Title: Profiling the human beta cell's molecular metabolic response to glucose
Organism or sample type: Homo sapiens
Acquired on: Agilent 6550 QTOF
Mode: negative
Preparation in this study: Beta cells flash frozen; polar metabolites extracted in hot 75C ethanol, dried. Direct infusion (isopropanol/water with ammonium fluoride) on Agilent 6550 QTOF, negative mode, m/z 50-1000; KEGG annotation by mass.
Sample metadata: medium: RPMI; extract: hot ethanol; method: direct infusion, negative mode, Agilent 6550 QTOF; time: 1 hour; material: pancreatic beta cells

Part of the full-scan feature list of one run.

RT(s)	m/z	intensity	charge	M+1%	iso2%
38	437.954	1.5e4	-	-	-
38	878.521	1.5e4	-	-	-
38	680.867	1.5e4	-	-	-
38	741.051	1.5e4	-	-	-
38	542.946	1.4e4	-	-	-
38	374.992	1.4e4	-	-	-
38	798.909	1.3e4	-	-	-
38	237.203	3.3e5	-	-	-
38	134.895	3.0e5	-	-	-
38	136.892	1.1e5	-	-	-
38	328.888	1.0e5	-	-	-
38	370.876	6.3e4	-	-	-
38	344.860	5.9e4	-	-	-
38	244.912	4.9e4	-	-	-
38	562.951	4.3e4	-	-	-
38	218.895	3.8e4	-	-	-
38	135.895	3.5e4	-	-	-
38	428.837	3.4e4	-	-	-
38	630.957	3.1e4	-	-	-
38	438.879	2.9e4	-	-	-
38	280.953	2.8e4	-	-	-
38	604.940	2.8e4	-	-	-
38	646.928	2.5e4	-	-	-
38	220.891	2.2e4	-	-	-
38	688.916	1.8e4	-	-	-
38	864.790	1.7e4	-	-	-
38	260.885	1.7e4	-	-	-
38	757.023	1.6e4	-	-	-
38	614.983	1.5e4	-	-	-
38	95.952	1.5e4	-	-	-
38	209.155	1.4e4	-	-	-
39	255.233	6.5e5	1	19	2
39	228.940	1.3e5	-	-	-
39	202.924	1.2e5	-	-	-
39	312.916	9.8e4	-	-	-
39	270.928	8.2e4	-	-	-
39	123.969	3.0e4	-	-	-
39	506.988	2.0e4	-	-	-
39	265.108	1.8e4	-	-	-
39	385.166	1.8e4	-	-	-
40	122.969	5.3e5	-	-	-
40	186.952	3.9e5	-	-	-
40	405.171	2.0e5	1	26	-
40	60.987	5.4e4	-	-	-
40	144.963	2.5e4	-	-	-
40	102.056	2.3e4	-	-	-
40	124.966	2.1e4	-	-	-
40	195.981	1.9e4	-	-	-
40	93.045	1.8e4	-	-	-
40	226.966	1.7e4	-	-	-
40	582.150	1.4e4	-	-	-
40	641.104	1.4e4	-	-	-
40	113.024	3.4e4	-	-	-
40	132.868	2.2e4	-	-	-
40	773.570	1.5e4	-	-	-
40	114.056	1.4e4	-	-	-
40	780.578	1.3e4	-	-	-
40	406.045	1.2e4	-	-	-
40	882.555	1.1e4	-	-	-
41	128.035	6.0e4	-	-	-
41	222.922	1.6e4	-	-	-
41	285.036	1.5e4	-	-	-
41	812.539	1.2e4	-	-	-
41	243.083	1.1e4	-	-	-
42	414.256	2.8e4	-	-	-
42	866.584	1.9e4	-	-	-
42	540.051	1.9e4	-	-	-
42	540.161	1.7e4	-	-	-
42	827.609	1.4e4	-	-	-
42	799.239	1.2e4	-	-	-
42	439.136	1.1e4	-	-	-
42	839.557	1.1e4	-	-	-
42	718.536	1.0e4	-	-	-
42	814.552	1.0e4	-	-	-
43	581.207	1.4e4	-	-	-
43	841.571	1.2e4	-	-	-
43	850.609	1.7e4	-	-	-
43	325.081	1.7e4	-	-	-
43	606.073	1.6e4	-	-	-
43	305.076	1.5e4	-	-	-
43	482.078	9.5e3	-	-	-
43	383.048	9.4e3	-	-	-
43	399.025	9.2e3	-	-	-
43	168.042	8.6e3	-	-	-
44	398.102	8.9e4	1	16	13
44	345.087	4.0e4	-	-	-
44	480.137	2.6e4	-	-	-
44	440.090	1.7e4	-	-	-
44	357.038	1.1e4	-	-	-
44	344.091	9.8e3	-	-	-
44	414.076	9.1e3	-	-	-
44	276.101	7.9e3	-	-	-
45	367.104	4.8e4	1	13	-
45	376.120	2.1e4	-	-	-
45	652.434	1.7e4	-	-	-
45	366.108	1.2e4	-	-	-
45	680.466	1.1e4	1	46	-
45	514.261	8.6e3	-	-	-
45	139.007	8.6e4	-	-	-
45	132.923	6.1e4	-	-	-
45	534.226	2.3e4	1	37	-
45	117.928	2.1e4	-	-	-
45	488.236	1.5e4	-	-	-
45	113.926	1.4e4	-	-	-
45	666.450	1.4e4	1	45	-
45	156.980	7.2e3	-	-	-
46	158.975	1.0e5	1	14	-
46	133.923	6.5e3	-	-	-
48	513.273	1.9e4	-	-	-
